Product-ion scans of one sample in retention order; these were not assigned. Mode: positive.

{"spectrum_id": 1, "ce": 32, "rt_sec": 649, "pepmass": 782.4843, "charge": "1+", "m_z": [70.065, 72.080, 84.045, 86.096, 86.938, 110.071, 282.143, 308.170, 362.718, 408.208, 411.242, 437.266, 540.340, 564.331, 764.465, 782.484], "height": [22, 30, 20, 44, 32, 67, 31, 24, 20, 28, 44, 24, 39, 28, 52, 999]}

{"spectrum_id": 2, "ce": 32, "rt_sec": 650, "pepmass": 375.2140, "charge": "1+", "m_z": [357.206, 375.214], "height": [19, 999]}

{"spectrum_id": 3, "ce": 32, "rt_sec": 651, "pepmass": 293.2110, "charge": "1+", "m_z": [67.054, 81.070, 84.960, 93.070, 105.070, 107.085, 109.101, 119.086, 121.101, 131.086, 133.103, 145.102, 147.078, 147.117, 149.097, 159.117, 161.132, 163.113, 173.134, 177.094, 177.128, 183.120, 187.112, 207.142, 215.180, 218.868, 219.139, 220.884, 221.156, 229.199, 234.887, 239.183, 248.901, 257.189, 275.201, 279.922], "height": [362, 125, 89, 161, 133, 155, 431, 164, 188, 191, 186, 180, 86, 135, 160, 191, 89, 167, 152, 137, 142, 99, 128, 106, 95, 133, 90, 217, 91, 122, 90, 186, 230, 287, 999, 142]}

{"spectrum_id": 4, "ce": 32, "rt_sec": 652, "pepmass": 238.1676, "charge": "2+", "m_z": [55.054, 57.907, 70.065, 84.959, 87.390, 100.288, 114.103, 122.600, 145.088, 149.061, 180.125, 194.122, 194.622, 195.914, 208.071, 208.955, 215.164, 215.668, 223.940, 224.064, 225.045, 229.162, 229.665, 238.168, 425.216], "height": [50, 41, 50, 41, 41, 46, 46, 42, 67, 43, 170, 153, 57, 54, 91, 68, 265, 55, 62, 507, 75, 999, 220, 426, 63]}

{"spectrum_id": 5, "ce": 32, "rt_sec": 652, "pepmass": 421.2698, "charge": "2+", "m_z": [67.055, 69.070, 70.065, 81.070, 84.081, 95.085, 99.080, 114.103, 175.119, 279.100, 299.199, 315.198, 321.187, 339.196, 349.180, 354.246, 363.252, 367.187, 371.159, 371.254, 372.259, 376.245, 381.267, 385.191, 388.289, 389.162, 390.271, 394.258, 402.749, 403.250, 403.760, 407.166, 411.760, 412.269, 412.773, 447.329], "height": [171, 165, 173, 366, 191, 133, 277, 999, 366, 143, 193, 159, 423, 134, 299, 213, 222, 544, 351, 130, 206, 270, 283, 700, 136, 944, 228, 387, 157, 590, 249, 292, 243, 819, 397, 175]}

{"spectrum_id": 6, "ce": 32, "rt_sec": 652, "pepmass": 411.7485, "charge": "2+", "m_z": [67.054, 81.070, 93.070, 95.062, 95.086, 105.070, 109.064, 110.071, 112.087, 114.103, 299.200, 314.188, 317.212, 334.688, 343.694, 352.701, 356.704, 361.731, 362.736, 366.723, 375.727, 376.230, 384.733, 385.234, 390.256, 393.234, 393.738, 394.240, 402.253, 402.743, 403.244, 408.268, 411.753, 426.270, 612.385, 630.388], "height": [110, 58, 39, 62, 344, 27, 26, 67, 36, 33, 93, 30, 40, 40, 69, 27, 26, 36, 27, 32, 289, 125, 755, 331, 57, 29, 999, 395, 30, 658, 247, 67, 36, 32, 32, 36]}

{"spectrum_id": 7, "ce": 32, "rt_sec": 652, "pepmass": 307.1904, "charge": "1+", "m_z": [84.937, 84.960, 131.086, 204.872, 206.889, 211.141, 219.881, 220.881, 243.174, 271.168, 289.178, 292.919, 293.102, 307.195], "height": [62, 72, 90, 76, 60, 60, 58, 69, 60, 99, 95, 61, 69, 999]}

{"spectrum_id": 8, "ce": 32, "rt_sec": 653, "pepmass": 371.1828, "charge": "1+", "m_z": [81.070, 84.081, 95.085, 353.170, 371.182], "height": [5, 7, 5, 51, 999]}

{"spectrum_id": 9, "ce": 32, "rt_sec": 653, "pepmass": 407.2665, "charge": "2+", "m_z": [67.055, 69.070, 81.070, 84.081, 95.086, 99.080, 114.103, 293.069, 297.186, 299.206, 315.202, 319.121, 321.100, 337.128, 339.239, 345.136, 348.241, 348.745, 356.741, 357.249, 357.753, 362.245, 366.257, 366.761, 371.243, 371.753, 375.210, 380.249, 380.755, 388.751, 389.150, 389.250, 389.765, 398.258, 399.302, 463.323], "height": [149, 182, 354, 732, 397, 144, 162, 157, 210, 257, 146, 201, 183, 231, 335, 201, 812, 270, 140, 981, 311, 260, 258, 151, 785, 288, 652, 999, 535, 146, 791, 847, 305, 429, 189, 323]}

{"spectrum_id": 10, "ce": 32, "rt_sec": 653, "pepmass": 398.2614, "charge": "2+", "m_z": [67.054, 69.070, 81.070, 84.081, 93.070, 95.085, 99.080, 105.070, 114.103, 143.086, 201.127, 281.192, 297.186, 299.201, 315.194, 339.233, 347.734, 348.243, 348.744, 356.736, 357.247, 357.746, 362.235, 366.255, 370.718, 371.236, 371.736, 379.724, 380.250, 380.750, 388.733, 389.252, 389.748, 445.302, 461.298, 463.312], "height": [135, 203, 379, 642, 157, 222, 152, 157, 126, 136, 142, 148, 250, 192, 156, 231, 145, 824, 340, 135, 751, 382, 275, 249, 999, 755, 275, 387, 931, 453, 399, 450, 237, 193, 158, 304]}

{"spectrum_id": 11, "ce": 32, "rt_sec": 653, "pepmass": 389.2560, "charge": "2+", "m_z": [55.054, 69.070, 81.069, 84.081, 93.069, 95.086, 97.065, 99.080, 131.086, 169.101, 185.096, 191.151, 279.177, 297.185, 299.205, 301.111, 319.120, 329.113, 331.117, 333.212, 339.235, 345.140, 348.244, 348.741, 351.230, 357.196, 357.747, 362.238, 370.718, 371.163, 371.740, 380.252, 380.752, 407.173, 427.293, 445.310], "height": [80, 81, 138, 268, 56, 107, 61, 51, 57, 51, 60, 60, 49, 93, 64, 107, 137, 54, 74, 47, 113, 85, 204, 105, 141, 788, 58, 104, 54, 999, 115, 277, 73, 83, 83, 107]}

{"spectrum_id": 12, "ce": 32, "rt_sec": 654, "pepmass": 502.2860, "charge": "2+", "m_z": [81.070, 84.081, 93.070, 107.049, 110.071, 119.049, 121.065, 123.043, 136.077, 147.045, 156.076, 165.055, 215.143, 260.164, 299.201, 350.234, 438.296, 452.272, 456.307, 458.272, 461.277, 461.777, 462.275, 470.285, 470.779, 471.294, 479.289, 480.296, 483.777, 484.285, 484.783, 490.296, 492.798, 493.281, 493.783, 625.369], "height": [55, 51, 46, 124, 194, 91, 71, 128, 58, 99, 108, 115, 88, 50, 148, 57, 114, 64, 157, 49, 88, 68, 55, 497, 109, 89, 71, 47, 48, 224, 69, 86, 50, 999, 537, 114]}

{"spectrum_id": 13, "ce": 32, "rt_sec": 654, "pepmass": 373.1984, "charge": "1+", "m_z": [355.188, 373.198], "height": [64, 999]}

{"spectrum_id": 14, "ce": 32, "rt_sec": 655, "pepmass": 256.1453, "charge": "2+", "m_z": [60.081, 67.054, 69.070, 79.054, 81.070, 85.028, 88.039, 91.054, 93.070, 95.085, 105.070, 107.049, 107.086, 109.101, 117.070, 119.086, 131.086, 133.065, 135.117, 144.102, 145.102, 146.582, 147.589, 153.588, 154.597, 160.596, 161.605, 162.113, 167.604, 174.612, 195.635, 196.920, 242.932, 282.170, 296.186, 424.251], "height": [224, 155, 77, 136, 132, 999, 327, 109, 157, 198, 123, 122, 94, 95, 95, 84, 136, 126, 111, 194, 79, 83, 294, 129, 144, 304, 93, 578, 478, 384, 462, 188, 80, 88, 84, 158]}

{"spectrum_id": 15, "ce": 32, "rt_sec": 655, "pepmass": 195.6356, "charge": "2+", "m_z": [55.935, 71.930, 72.937, 73.945, 84.960, 85.029, 89.940, 90.948, 102.948, 104.965, 105.935, 107.951, 117.935, 118.943, 119.950, 123.946, 131.950, 133.966, 134.960, 135.946, 144.103, 149.961, 162.113, 163.977, 167.606, 167.972, 181.987], "height": [54, 115, 103, 50, 39, 44, 192, 52, 44, 26, 637, 38, 294, 76, 69, 57, 344, 26, 47, 38, 22, 999, 25, 160, 23, 81, 24]}

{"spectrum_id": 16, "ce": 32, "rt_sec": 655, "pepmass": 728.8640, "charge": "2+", "m_z": [102.055, 110.071, 120.080, 129.102, 136.076, 152.107, 165.056, 182.079, 185.094, 201.124, 226.082, 229.120, 264.159, 278.175, 281.151, 299.198, 323.215, 337.156, 360.254, 376.252, 378.265, 394.259, 532.235, 668.433, 692.453, 710.459, 711.456, 1045.498, 1063.508], "height": [47, 92, 161, 37, 137, 52, 70, 208, 36, 288, 42, 110, 34, 93, 116, 35, 31, 35, 31, 48, 84, 315, 34, 61, 130, 999, 124, 42, 87]}

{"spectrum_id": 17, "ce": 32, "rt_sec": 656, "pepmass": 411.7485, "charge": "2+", "m_z": [67.054, 81.070, 84.081, 85.064, 91.055, 93.069, 95.086, 99.080, 110.071, 112.088, 114.102, 157.104, 188.125, 213.125, 223.162, 281.189, 297.186, 299.206, 362.735, 365.162, 371.250, 375.727, 376.234, 384.236, 384.733, 385.235, 393.235, 393.736, 394.234, 402.253, 402.745, 403.248, 408.261, 426.278], "height": [89, 212, 95, 61, 75, 130, 277, 213, 146, 68, 287, 83, 109, 88, 96, 85, 95, 117, 91, 130, 102, 196, 134, 99, 745, 514, 156, 999, 379, 236, 592, 544, 77, 107]}

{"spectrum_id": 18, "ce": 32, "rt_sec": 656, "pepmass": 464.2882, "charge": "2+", "m_z": [67.054, 69.070, 81.070, 83.085, 84.081, 86.097, 87.056, 88.039, 93.070, 111.081, 116.065, 129.091, 130.087, 147.113, 148.003, 208.134, 209.141, 222.149, 276.197, 288.197, 290.211, 322.201, 336.216, 400.284, 418.294, 432.279, 437.778, 441.802, 445.784, 446.295, 446.785, 454.804, 455.294, 455.800], "height": [168, 162, 249, 378, 466, 196, 190, 141, 575, 346, 174, 164, 140, 119, 297, 126, 114, 358, 131, 112, 294, 362, 999, 203, 408, 189, 115, 107, 120, 835, 173, 268, 437, 288]}

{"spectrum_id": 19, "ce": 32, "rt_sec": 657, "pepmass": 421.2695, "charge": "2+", "m_z": [69.070, 70.065, 72.081, 81.070, 84.080, 95.085, 99.080, 112.087, 114.103, 175.119, 223.161, 236.153, 297.184, 299.201, 316.217, 317.214, 325.180, 363.250, 367.191, 371.148, 372.259, 381.264, 385.194, 385.215, 389.160, 390.269, 394.250, 394.762, 402.751, 403.259, 403.765, 407.166, 411.741, 412.269, 412.773, 445.316], "height": [105, 173, 93, 372, 80, 98, 154, 77, 569, 126, 90, 86, 81, 132, 97, 85, 90, 133, 196, 140, 325, 216, 99, 110, 407, 177, 311, 106, 165, 767, 190, 143, 155, 999, 405, 100]}

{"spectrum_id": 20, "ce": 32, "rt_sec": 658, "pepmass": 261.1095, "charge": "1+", "m_z": [84.080, 84.959, 93.069, 119.084, 121.063, 129.101, 131.086, 133.064, 133.100, 135.011, 135.080, 147.077, 153.023, 159.080, 159.116, 186.166, 201.044, 214.957, 220.878, 226.121, 243.134, 261.108], "height": [6, 9, 6, 6, 7, 9, 7, 6, 5, 15, 7, 6, 8, 5, 8, 5, 6, 9, 6, 6, 17, 999]}

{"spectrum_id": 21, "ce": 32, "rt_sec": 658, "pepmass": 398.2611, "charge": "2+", "m_z": [67.054, 69.070, 71.085, 79.054, 81.070, 84.081, 86.097, 93.070, 95.085, 99.081, 281.188, 297.189, 299.200, 317.208, 339.241, 339.735, 347.738, 348.243, 348.741, 357.250, 357.750, 362.240, 366.163, 366.255, 366.754, 371.245, 371.747, 380.251, 380.749, 388.745, 389.253, 389.753, 443.286, 445.303, 461.297, 463.325], "height": [109, 144, 163, 132, 510, 999, 110, 182, 227, 370, 125, 194, 228, 115, 338, 190, 184, 578, 225, 569, 150, 263, 142, 194, 145, 658, 200, 859, 359, 130, 562, 161, 113, 162, 150, 310]}

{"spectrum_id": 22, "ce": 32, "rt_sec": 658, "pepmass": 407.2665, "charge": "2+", "m_z": [67.054, 69.070, 81.070, 84.081, 93.070, 95.086, 99.080, 297.185, 299.199, 315.198, 321.098, 337.128, 339.237, 348.242, 348.743, 356.747, 357.249, 357.747, 358.251, 362.239, 366.255, 366.752, 371.138, 371.244, 371.742, 375.207, 380.251, 380.752, 389.144, 389.256, 389.756, 398.262, 398.761, 445.310, 461.300, 463.313], "height": [160, 143, 354, 875, 154, 327, 167, 244, 168, 131, 120, 140, 243, 580, 226, 164, 721, 283, 241, 167, 459, 147, 245, 604, 180, 461, 999, 337, 886, 815, 269, 495, 239, 179, 133, 399]}

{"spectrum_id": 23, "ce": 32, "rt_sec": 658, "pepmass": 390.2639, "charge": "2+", "m_z": [55.055, 67.055, 69.070, 81.070, 84.081, 91.054, 93.070, 95.086, 99.081, 281.186, 297.188, 299.202, 316.219, 339.740, 340.244, 340.740, 348.750, 349.250, 349.750, 351.233, 353.243, 357.753, 358.203, 362.741, 363.248, 371.750, 372.158, 372.258, 373.170, 380.751, 381.256, 381.762, 427.287, 429.300, 445.302, 463.318], "height": [300, 241, 351, 588, 999, 215, 265, 333, 266, 179, 182, 296, 207, 436, 549, 330, 742, 928, 326, 302, 181, 382, 367, 299, 500, 544, 556, 785, 417, 563, 913, 352, 247, 198, 243, 203]}

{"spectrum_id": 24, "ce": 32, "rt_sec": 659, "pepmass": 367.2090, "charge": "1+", "m_z": [84.081, 349.187, 367.209], "height": [7, 9, 999]}

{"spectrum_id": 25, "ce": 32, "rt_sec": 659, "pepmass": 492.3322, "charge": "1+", "m_z": [81.071, 84.081, 84.092, 86.097, 99.081, 100.938, 110.072, 114.104, 123.046, 128.070, 130.089, 140.070, 147.045, 165.057, 175.083, 201.126, 376.252, 428.317, 446.319, 460.277, 470.298, 474.294, 482.795, 483.281], "height": [614, 962, 284, 296, 344, 313, 908, 379, 356, 344, 294, 846, 252, 492, 255, 313, 345, 400, 580, 274, 300, 632, 999, 522]}

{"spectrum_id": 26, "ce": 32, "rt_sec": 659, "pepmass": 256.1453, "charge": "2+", "m_z": [60.081, 61.179, 81.070, 84.960, 85.028, 86.989, 95.086, 105.001, 109.101, 121.102, 135.118, 144.102, 145.065, 161.131, 162.112, 168.067, 168.926, 174.610, 183.912, 185.928, 186.936, 196.920, 196.955, 203.939, 214.931, 216.709, 223.946, 226.454, 231.135, 241.951, 242.928, 463.951, 492.173], "height": [156, 113, 256, 141, 434, 131, 389, 190, 123, 145, 108, 203, 557, 125, 453, 333, 249, 174, 238, 245, 202, 999, 164, 322, 377, 129, 145, 119, 408, 560, 522, 152, 127]}

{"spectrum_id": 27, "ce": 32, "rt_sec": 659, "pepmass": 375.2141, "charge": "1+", "m_z": [357.203, 375.214], "height": [50, 999]}

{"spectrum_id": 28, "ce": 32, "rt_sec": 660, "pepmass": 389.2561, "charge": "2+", "m_z": [55.055, 67.054, 69.070, 81.070, 84.081, 93.070, 95.085, 99.080, 215.143, 281.192, 297.191, 299.202, 301.111, 319.121, 330.230, 332.220, 339.239, 339.734, 348.245, 348.745, 357.191, 357.751, 362.238, 366.254, 371.151, 371.248, 371.746, 380.252, 380.754, 397.286, 398.275, 415.300, 416.283, 443.293, 461.299, 462.302], "height": [326, 226, 216, 474, 999, 145, 208, 165, 269, 301, 154, 594, 151, 160, 139, 163, 290, 167, 615, 319, 831, 251, 235, 167, 768, 343, 247, 866, 216, 250, 154, 167, 233, 240, 840, 172]}

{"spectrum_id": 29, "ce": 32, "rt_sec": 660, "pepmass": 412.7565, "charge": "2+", "m_z": [72.081, 81.070, 86.096, 93.070, 95.086, 99.080, 110.072, 114.103, 143.085, 156.076, 162.128, 175.120, 183.118, 297.187, 299.203, 301.144, 315.196, 327.204, 356.206, 362.738, 376.735, 381.263, 385.238, 385.741, 386.251, 388.283, 394.252, 394.747, 395.249, 403.260, 403.759, 404.268, 429.309, 445.317, 447.335, 448.332], "height": [93, 270, 108, 81, 189, 145, 78, 999, 82, 86, 75, 129, 77, 137, 196, 198, 130, 189, 95, 76, 160, 107, 164, 322, 169, 169, 315, 484, 176, 519, 458, 290, 126, 162, 390, 115]}

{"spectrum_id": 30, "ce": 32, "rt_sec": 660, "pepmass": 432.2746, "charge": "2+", "m_z": [72.929, 81.070, 84.081, 95.086, 96.155, 105.070, 114.103, 162.126, 208.133, 245.144, 287.197, 305.202, 334.204, 386.268, 400.221, 414.260, 422.734, 423.252, 432.274], "height": [14, 34, 22, 16, 13, 13, 31, 16, 32, 15, 16, 74, 17, 41, 15, 31, 14, 19, 999]}

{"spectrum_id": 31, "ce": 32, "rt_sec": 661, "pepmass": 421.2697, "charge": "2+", "m_z": [67.054, 70.065, 72.081, 81.070, 95.086, 97.077, 112.087, 114.103, 145.064, 159.080, 162.127, 175.119, 197.134, 215.142, 281.187, 299.201, 300.202, 316.224, 372.256, 381.264, 381.767, 386.269, 389.160, 390.268, 394.256, 394.763, 403.253, 403.759, 404.277, 407.171, 412.266, 412.765, 445.316, 446.313, 447.334, 463.326], "height": [66, 85, 83, 114, 72, 51, 64, 765, 69, 60, 72, 78, 50, 163, 83, 315, 51, 50, 142, 145, 64, 141, 216, 55, 197, 61, 999, 232, 80, 64, 314, 107, 299, 53, 117, 186]}

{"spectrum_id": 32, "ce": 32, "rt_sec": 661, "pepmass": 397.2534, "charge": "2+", "m_z": [67.055, 69.070, 81.070, 84.081, 93.071, 99.081, 105.495, 128.073, 137.376, 200.280, 253.348, 297.199, 314.204, 317.209, 329.723, 338.231, 340.215, 347.237, 347.732, 356.240, 356.746, 358.219, 361.235, 365.250, 370.237, 370.736, 379.256, 379.747, 388.253, 388.744], "height": [136, 138, 633, 999, 148, 261, 101, 110, 112, 109, 123, 127, 115, 130, 160, 339, 168, 531, 345, 766, 242, 205, 243, 341, 490, 292, 837, 301, 483, 176]}

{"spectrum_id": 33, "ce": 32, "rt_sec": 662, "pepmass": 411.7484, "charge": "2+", "m_z": [69.070, 70.065, 81.070, 93.070, 95.086, 99.080, 109.065, 114.103, 156.078, 159.082, 169.101, 215.144, 281.187, 299.201, 317.210, 327.204, 340.209, 363.248, 372.254, 375.731, 381.257, 384.241, 384.732, 385.241, 386.265, 393.234, 393.739, 394.251, 402.257, 402.749, 403.258, 404.284, 411.749, 445.320, 447.334, 463.329], "height": [153, 175, 370, 149, 189, 197, 120, 999, 143, 130, 140, 228, 141, 561, 136, 167, 210, 147, 261, 241, 177, 153, 543, 370, 186, 276, 643, 530, 367, 557, 975, 142, 268, 524, 169, 136]}

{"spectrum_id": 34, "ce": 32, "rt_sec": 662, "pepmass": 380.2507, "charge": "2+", "m_z": [55.055, 67.054, 67.178, 69.070, 81.070, 84.081, 95.086, 99.081, 100.113, 119.110, 131.088, 145.104, 198.125, 299.200, 308.212, 326.222, 330.236, 332.216, 334.244, 339.242, 339.733, 344.231, 348.245, 348.742, 353.232, 357.248, 357.749, 362.244, 371.244, 371.746, 443.287, 461.299, 601.416], "height": [225, 281, 131, 181, 718, 999, 482, 364, 180, 135, 193, 150, 150, 249, 151, 193, 253, 187, 185, 490, 230, 243, 904, 419, 187, 603, 322, 412, 693, 298, 158, 156, 164]}

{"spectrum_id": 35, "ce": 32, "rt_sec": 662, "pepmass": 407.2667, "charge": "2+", "m_z": [67.054, 69.070, 81.070, 84.081, 95.085, 99.080, 149.097, 171.118, 259.065, 297.189, 299.202, 315.197, 334.240, 339.238, 339.736, 348.241, 348.741, 357.250, 357.751, 362.242, 366.249, 366.753, 371.147, 371.244, 371.749, 375.215, 375.758, 380.251, 380.758, 389.144, 389.247, 389.756, 398.260, 398.768, 461.300, 463.315], "height": [142, 124, 373, 514, 305, 251, 92, 91, 131, 99, 168, 92, 91, 269, 113, 602, 248, 740, 262, 94, 354, 121, 97, 578, 224, 215, 89, 999, 283, 489, 527, 261, 424, 93, 158, 133]}

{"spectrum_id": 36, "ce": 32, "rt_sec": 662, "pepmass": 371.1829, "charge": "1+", "m_z": [81.070, 84.081, 95.086, 353.173, 371.183], "height": [5, 8, 6, 36, 999]}

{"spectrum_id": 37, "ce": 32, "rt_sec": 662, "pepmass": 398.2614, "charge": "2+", "m_z": [67.055, 69.070, 79.054, 81.070, 83.085, 84.081, 86.097, 93.070, 95.086, 97.065, 99.081, 109.064, 215.143, 299.200, 318.216, 327.213, 330.233, 330.725, 339.236, 339.735, 348.241, 348.741, 357.246, 357.748, 362.244, 366.254, 366.753, 371.247, 371.744, 380.253, 380.752, 389.257, 389.754, 443.290, 461.296, 463.316], "height": [164, 110, 105, 762, 96, 999, 95, 154, 226, 101, 430, 96, 96, 213, 95, 89, 146, 160, 333, 247, 639, 261, 803, 380, 270, 264, 116, 462, 292, 875, 447, 496, 252, 92, 176, 209]}

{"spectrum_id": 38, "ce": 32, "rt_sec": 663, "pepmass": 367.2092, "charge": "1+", "m_z": [55.055, 69.070, 76.910, 81.070, 84.080, 349.194, 358.241, 367.210], "height": [16, 15, 15, 27, 34, 29, 23, 999]}

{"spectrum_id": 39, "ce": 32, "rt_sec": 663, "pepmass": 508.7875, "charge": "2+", "m_z": [81.070, 84.080, 86.097, 87.055, 88.039, 99.080, 107.049, 110.071, 114.103, 119.049, 123.044, 136.076, 141.102, 147.045, 156.077, 156.102, 158.094, 165.054, 183.113, 201.124, 202.126, 229.118, 357.205, 444.288, 445.289, 464.291, 490.295, 490.787, 491.289, 499.297, 499.797, 500.293, 603.378, 674.401, 788.460, 789.448], "height": [82, 153, 334, 62, 122, 74, 110, 173, 64, 52, 95, 51, 54, 56, 105, 70, 53, 55, 86, 999, 59, 161, 95, 219, 66, 56, 474, 87, 85, 284, 199, 63, 77, 93, 239, 82]}

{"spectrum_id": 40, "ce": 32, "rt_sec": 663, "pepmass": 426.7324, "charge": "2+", "m_z": [67.054, 69.070, 74.097, 81.070, 84.080, 84.317, 86.096, 93.070, 95.086, 99.081, 99.657, 107.086, 112.113, 117.070, 126.023, 130.086, 259.654, 301.218, 359.704, 373.173, 376.717, 389.165, 390.709, 391.196, 395.149, 399.710, 400.223, 408.216, 408.718, 409.216, 417.226, 417.330, 417.713, 418.225], "height": [160, 121, 287, 530, 485, 104, 201, 131, 193, 309, 97, 117, 243, 106, 210, 186, 98, 602, 115, 100, 122, 192, 223, 111, 154, 467, 298, 410, 999, 540, 341, 119, 749, 555]}

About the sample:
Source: Homo sapiens
Acquired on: Thermo Q Exactive HF-X Orbitrap
This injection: clinical group: low semen quality; material: seminal plasma; birth outcome: Not-live birth; seminal quality: LSQ; chromatography: Reversed phase; Acquity UPLC HSS T3 C18 (100 x 2.1mm, 1.8um)
Project: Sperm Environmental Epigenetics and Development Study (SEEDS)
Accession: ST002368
